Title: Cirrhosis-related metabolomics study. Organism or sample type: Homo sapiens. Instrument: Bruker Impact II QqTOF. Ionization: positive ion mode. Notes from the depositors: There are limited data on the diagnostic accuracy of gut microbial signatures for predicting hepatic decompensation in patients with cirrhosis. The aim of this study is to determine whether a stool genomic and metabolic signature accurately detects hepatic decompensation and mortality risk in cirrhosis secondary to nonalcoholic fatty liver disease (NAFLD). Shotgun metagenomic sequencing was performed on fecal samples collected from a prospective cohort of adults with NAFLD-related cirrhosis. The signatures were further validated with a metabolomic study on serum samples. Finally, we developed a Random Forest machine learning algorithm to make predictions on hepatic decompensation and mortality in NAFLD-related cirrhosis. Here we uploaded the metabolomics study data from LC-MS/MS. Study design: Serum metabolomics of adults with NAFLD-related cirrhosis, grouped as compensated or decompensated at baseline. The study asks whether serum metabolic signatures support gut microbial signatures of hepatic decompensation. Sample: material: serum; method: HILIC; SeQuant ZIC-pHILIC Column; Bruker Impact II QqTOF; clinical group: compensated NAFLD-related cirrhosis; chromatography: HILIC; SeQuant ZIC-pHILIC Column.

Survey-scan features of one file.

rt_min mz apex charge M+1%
0.18 433.245 6.5e2 - -
0.22 241.216 4.6e2 - -
0.22 325.310 5.2e2 - -
0.25 199.170 5.4e2 - -
0.25 128.072 6.8e2 - -
0.25 297.243 4.3e2 - -
0.28 117.092 5.0e2 - -
0.29 166.098 6.4e2 - -
0.29 360.318 4.9e2 - -
0.29 319.126 4.6e2 - -
0.33 137.071 6.4e2 - -
0.34 311.296 4.9e2 - -
0.34 128.027 4.7e2 - -
0.35 144.103 6.7e2 - -
0.39 171.102 4.9e2 - -
0.40 119.089 7.4e2 - -
0.43 309.225 5.0e2 - -
0.46 314.146 4.8e2 - -
0.48 117.092 5.9e2 - -
0.48 153.067 5.6e2 - -
0.48 102.128 5.0e2 - -
0.49 181.073 6.1e2 - -
0.49 364.047 5.0e2 - -
0.50 269.211 7.2e2 - -
0.50 311.293 5.5e2 - -
0.53 403.097 6.4e2 - -
0.53 185.155 4.5e2 - -
0.58 152.082 5.9e2 - -
0.58 115.087 5.5e2 - -
0.61 283.263 8.1e2 - -
0.61 239.149 6.1e2 - -
0.61 109.076 5.4e2 - -
0.61 378.089 5.1e2 - -
0.61 299.255 4.4e2 - -
0.64 113.060 9.1e2 - -
0.64 168.071 6.4e2 - -
0.68 255.231 7.5e2 - -
0.68 89.071 6.5e2 - -
0.68 364.047 3.9e2 - -
0.71 172.133 5.4e2 - -
0.71 251.186 5.3e2 - -
0.72 128.072 9.7e2 - -
0.72 244.191 5.1e2 - -
0.74 344.226 5.6e2 - -
0.74 360.317 4.2e2 - -
0.76 126.068 7.3e2 - -
0.76 241.003 7.1e2 - -
0.76 348.312 6.6e2 - -
0.78 376.341 7.0e2 - -
0.80 296.117 6.3e2 - -
0.81 240.053 6.4e2 - -
0.81 73.065 5.7e2 - -
0.84 119.087 6.7e2 - -
0.84 368.064 5.6e2 - -
0.84 128.083 5.3e2 - -
0.88 347.197 9.0e2 - -
0.88 251.989 5.4e2 - -
0.89 419.314 5.6e2 - -
0.90 313.275 4.1e2 - -
0.92 102.128 6.0e2 - -
0.92 352.174 5.1e2 - -
0.92 144.103 7.7e2 - -
0.95 153.067 5.3e2 - -
0.95 115.072 7.5e2 - -
0.95 123.082 5.0e2 - -
0.95 301.118 4.6e2 - -
0.98 89.060 6.3e2 - -
0.98 426.209 4.3e2 - -
0.99 309.228 5.2e2 - -
1.03 168.071 7.6e2 - -
1.03 141.115 5.3e2 - -
1.03 229.199 4.9e2 - -
1.03 333.179 4.5e2 - -
1.04 126.055 9.2e2 - -
1.04 117.091 6.3e2 - -
1.04 123.056 5.9e2 - -
1.04 239.148 5.2e2 - -
1.04 340.036 4.4e2 - -
1.04 130.088 7.5e2 - -
1.04 297.279 6.7e2 - -
1.04 211.170 6.0e2 - -
1.04 152.083 5.8e2 - -
1.06 240.053 7.7e2 - -
1.07 227.201 4.8e2 - -
1.07 419.319 4.7e2 - -
1.09 376.342 7.3e2 - -
1.09 210.088 9.4e2 - -
1.09 329.210 8.7e2 - -
1.12 311.294 5.3e2 - -
1.12 155.109 4.7e2 - -
1.12 388.254 4.3e2 - -
1.13 119.088 6.5e2 - -
1.14 433.243 8.7e2 - -
1.16 391.288 4.9e2 - -
1.16 241.005 4.1e2 - -
1.22 588.358 1.1e3 - -
1.22 628.375 7.7e2 - -
1.22 369.352 2.6e3 1 30
1.22 663.455 1.7e3 1 48
1.22 535.329 7.1e2 - -
1.26 358.241 1.1e3 - -
1.26 412.180 9.4e2 - -
1.26 481.300 8.8e2 - -
1.31 461.247 5.2e2 - -
1.34 380.117 1.5e3 - -
1.38 754.362 1.5e3 1 65
1.38 756.381 1.1e3 - -
1.38 331.212 7.4e2 - -
1.42 432.238 1.3e3 - -
1.43 354.100 1.6e3 - -
1.43 390.269 7.6e2 - -
1.43 556.369 4.0e2 - -
1.46 220.065 1.8e3 - -
1.46 388.253 5.9e2 - -
1.46 528.335 5.7e2 - -
1.47 396.241 1.9e3 - -
1.47 145.134 6.0e2 - -
1.47 73.065 4.4e2 - -
1.49 237.089 1.5e3 - -
1.49 605.261 1.1e3 - -
1.49 249.091 1.0e3 - -
1.51 454.132 1.2e3 - -
1.59 850.199 2.3e3 - -
1.64 844.698 9.8e2 - -
1.69 735.677 1.1e3 - -
1.74 616.131 1.8e3 - -
1.74 821.173 1.3e3 - -
1.79 152.072 1.8e3 - -
1.93 608.429 2.6e3 - -
1.93 996.699 2.5e3 - -
1.93 521.420 2.0e3 - -
1.98 621.773 2.2e3 - -
1.98 592.755 2.1e3 3 151
2.08 729.173 2.6e3 3 120
2.08 872.602 2.6e3 - -
2.08 662.957 2.5e3 - -
2.08 857.596 2.4e3 - -
2.08 617.762 2.4e3 - -
2.08 675.802 2.4e3 3 97
2.08 685.143 2.3e3 3 142
2.08 689.816 2.2e3 - -
2.08 767.865 2.0e3 - -
2.08 901.629 1.9e3 - -
2.13 710.494 2.5e3 - -
2.13 743.849 2.4e3 - -
2.13 777.872 2.3e3 - -
2.13 705.153 2.2e3 - -
2.13 773.201 2.0e3 3 182
2.13 845.581 2.0e3 - -
2.18 696.485 2.6e3 - -
2.18 259.154 2.5e3 - -
2.18 777.045 2.2e3 - -
2.18 821.072 2.1e3 - -
2.18 814.067 2.1e3 - -
2.23 841.582 2.3e3 - -
2.23 861.102 1.7e3 2 113
2.28 456.320 2.6e3 - -
2.28 792.053 2.6e3 - -
2.28 762.783 2.1e3 - -
2.28 890.617 2.0e3 - -
2.28 780.796 1.7e3 - -
2.33 547.220 2.5e3 - -
2.33 420.261 2.4e3 - -
2.33 592.393 2.2e3 - -
2.33 744.769 2.0e3 - -
2.33 802.813 1.8e3 - -
2.33 759.280 1.8e3 - -
2.33 832.082 1.8e3 - -
2.33 730.715 1.7e3 - -
2.33 817.323 1.7e3 - -
2.33 795.311 1.7e3 2 95
2.33 843.338 1.6e3 - -
2.38 355.233 2.5e3 - -
2.38 791.803 2.4e3 - -
2.38 818.568 2.3e3 - -
2.38 672.466 2.2e3 - -
2.38 748.125 2.1e3 - -
2.38 842.584 2.0e3 2 112
2.38 736.320 1.9e3 - -
2.38 752.023 1.9e3 - -
2.38 748.320 1.8e3 - -
2.38 762.736 1.7e3 - -
2.38 853.846 1.7e3 - -
2.38 719.306 1.5e3 - -
2.38 687.481 1.5e3 - -
2.43 211.133 2.5e3 - -
2.43 716.500 2.5e3 - -
2.43 783.151 2.3e3 - -
2.43 727.711 2.1e3 - -
2.43 810.565 2.1e3 - -
2.43 777.346 2.1e3 - -
2.43 784.796 2.0e3 - -
2.43 473.316 2.0e3 - -
2.43 747.926 1.9e3 - -
2.43 742.321 1.9e3 - -
2.43 754.127 1.9e3 - -
2.43 824.825 1.7e3 - -
2.48 832.580 2.6e3 - -
2.48 727.510 2.5e3 - -
2.48 868.604 2.3e3 - -
2.48 733.318 2.1e3 - -
2.48 117.092 1.9e3 - -
2.48 750.929 1.9e3 - -
2.48 715.906 1.9e3 - -
2.48 774.344 1.8e3 - -
2.48 742.122 1.8e3 - -
2.48 771.342 1.8e3 - -
2.48 718.905 1.7e3 - -
2.52 652.413 2.2e3 - -
2.52 595.350 2.2e3 - -
2.52 710.100 1.9e3 - -
2.52 739.320 1.9e3 - -
2.52 739.122 1.8e3 - -
2.52 689.688 1.7e3 - -
2.52 733.913 1.7e3 - -
2.52 683.882 1.5e3 - -
2.52 817.822 1.5e3 - -
2.57 724.711 1.9e3 - -
2.57 103.075 1.9e3 - -
2.57 588.412 1.8e3 - -
2.57 780.147 1.3e3 - -
2.57 799.313 1.3e3 - -
2.63 450.271 2.1e3 - -
2.63 756.733 1.9e3 - -
2.63 753.932 1.9e3 - -
2.63 744.928 1.6e3 - -
2.63 739.722 1.5e3 - -
2.63 725.107 1.5e3 - -
2.63 695.888 1.3e3 - -
2.63 704.695 1.3e3 - -
2.63 857.849 1.2e3 - -
2.68 198.150 2.4e3 - -
2.68 139.076 2.4e3 - -
2.68 443.148 2.1e3 - -
2.68 405.212 2.1e3 - -
2.68 137.097 1.8e3 - -
2.68 707.101 1.5e3 - -
2.68 686.684 1.2e3 - -
2.68 708.996 1.1e3 - -
2.73 315.135 2.4e3 - -
2.73 185.081 2.3e3 - -
2.73 143.071 2.3e3 - -
2.73 327.202 2.0e3 - -
2.73 760.336 1.4e3 - -
2.73 692.888 1.3e3 - -
2.78 281.160 2.5e3 - -
2.78 721.908 1.6e3 - -
2.78 215.176 1.5e3 - -
2.78 654.427 1.3e3 - -
2.78 872.112 1.3e3 - -
2.78 130.087 1.2e3 - -
2.83 105.037 2.5e3 - -
2.83 125.061 2.2e3 - -
2.83 745.322 1.9e3 - -
2.83 759.735 1.9e3 - -
2.83 689.490 1.5e3 - -
2.83 879.366 1.3e3 - -
2.83 684.081 1.2e3 - -
2.88 599.378 2.0e3 - -
2.88 307.201 1.9e3 - -
2.88 237.133 1.5e3 - -
2.88 133.065 1.4e3 - -
2.88 725.308 1.3e3 - -
2.93 736.516 2.3e3 - -
2.93 762.340 1.3e3 - -
2.93 858.097 1.1e3 - -
2.93 738.919 1.0e3 - -
2.93 875.613 1.0e3 - -
2.93 923.641 1.0e3 - -
2.93 828.334 9.5e2 - -
2.93 698.293 9.4e2 - -
2.93 865.356 9.2e2 - -
2.98 185.118 1.4e3 - -
2.98 318.133 1.3e3 - -
2.98 798.553 1.3e3 - -
2.98 701.697 1.3e3 - -
2.98 681.278 9.9e2 - -
3.03 127.076 2.2e3 - -
3.03 140.108 2.0e3 - -
3.03 748.324 2.0e3 - -
3.03 301.118 1.4e3 - -
3.03 727.910 1.4e3 - -
3.03 459.260 1.0e3 - -
3.03 795.358 1.0e3 - -
3.08 753.730 1.6e3 - -
3.08 109.065 1.3e3 - -
3.08 806.364 1.2e3 - -
3.08 894.374 1.2e3 - -
3.08 689.884 1.1e3 - -
3.08 707.896 8.5e2 - -
3.08 767.531 8.2e2 - -
3.13 198.149 2.2e3 - -
3.13 633.400 1.4e3 - -
3.13 247.151 1.4e3 - -
3.13 747.730 1.3e3 - -
3.13 701.296 1.2e3 - -
3.13 209.118 1.2e3 - -
3.13 817.975 8.7e2 - -
3.18 739.716 1.6e3 - -
3.18 649.253 1.5e3 - -
3.18 690.084 1.1e3 - -
3.18 393.289 1.0e3 - -
3.18 731.350 1.0e3 - -
3.23 128.108 2.4e3 - -
3.23 225.112 2.4e3 - -
3.23 131.119 2.3e3 - -
3.23 346.122 1.8e3 - -
3.23 261.134 1.3e3 - -
3.23 246.080 1.3e3 - -
3.23 768.139 9.7e2 - -
3.23 109.076 9.0e2 - -
3.23 472.181 8.8e2 - -
3.28 426.080 1.9e3 - -
3.28 765.938 1.8e3 - -
3.28 410.327 1.5e3 - -
3.28 722.307 1.3e3 - -
3.28 725.510 1.0e3 - -
3.28 200.146 9.9e2 - -
3.28 812.967 9.0e2 - -
3.28 670.469 8.8e2 - -
3.32 852.562 9.2e2 - -
3.32 677.481 8.9e2 - -
3.37 584.156 2.0e3 - -
3.37 232.126 1.4e3 - -
3.37 714.333 9.6e2 - -
3.42 448.307 1.8e3 - -
3.42 79.021 1.4e3 - -
3.42 72.081 1.2e3 - -
3.42 840.083 9.9e2 - -
3.42 387.202 9.6e2 - -
3.47 122.097 2.0e3 - -
3.47 742.917 1.2e3 - -
3.47 766.531 1.0e3 - -
3.47 634.260 1.0e3 - -
3.52 177.092 2.0e3 - -
3.52 122.082 9.0e2 - -
3.57 199.146 1.8e3 - -
3.57 247.153 1.1e3 - -
3.57 844.595 1.0e3 - -
3.57 887.363 8.3e2 - -
3.62 195.103 2.3e3 - -
3.62 248.150 2.3e3 - -
3.62 719.501 1.9e3 - -
3.62 141.055 1.5e3 - -
3.62 666.260 1.5e3 - -
3.62 759.535 1.4e3 - -
3.62 250.988 1.3e3 - -
3.62 692.490 1.3e3 - -
3.62 583.256 1.1e3 - -
3.67 745.124 1.8e3 - -
3.72 786.150 2.0e3 - -
3.72 689.487 1.6e3 2 55
3.72 581.296 1.3e3 - -
3.72 708.999 1.3e3 - -
3.72 833.383 1.1e3 - -
3.72 679.979 1.1e3 - -
3.72 672.807 1.1e3 - -
3.72 807.057 9.3e2 - -
3.77 176.093 2.3e3 - -
3.77 443.146 2.2e3 - -
3.77 756.930 1.9e3 - -
3.77 633.258 1.7e3 - -
3.77 742.718 1.6e3 - -
3.77 779.948 1.2e3 - -
3.77 733.319 1.1e3 - -
3.77 734.112 8.5e2 - -
3.77 770.041 7.6e2 - -
3.82 765.736 2.5e3 - -
3.82 759.933 2.0e3 - -
3.82 815.172 1.8e3 - -
3.82 707.493 1.4e3 - -
3.82 745.701 1.4e3 - -
3.82 730.701 1.4e3 - -
3.82 748.721 1.4e3 - -
3.82 111.055 1.2e3 - -
3.82 699.825 1.2e3 - -
3.82 135.081 1.1e3 - -
3.82 804.549 1.1e3 - -
3.82 811.967 1.0e3 - -
3.82 696.989 9.6e2 - -
3.82 174.113 8.5e2 - -
3.87 762.730 1.8e3 - -
3.87 800.561 1.8e3 - -
3.87 666.250 1.6e3 - -
3.87 736.184 1.4e3 - -
3.87 809.966 1.4e3 - -
3.87 763.035 1.2e3 - -
3.87 697.156 1.2e3 - -
3.87 783.944 1.1e3 - -
3.87 872.608 1.1e3 - -
3.87 116.071 1.1e3 - -
3.87 716.837 9.8e2 - -
3.87 725.304 9.8e2 - -
3.87 794.363 9.6e2 - -
3.87 113.060 8.3e2 - -
3.92 789.346 1.7e3 - -
3.92 789.747 1.3e3 - -
3.92 731.010 9.8e2 - -
3.92 726.674 8.0e2 - -
3.97 751.329 1.6e3 - -
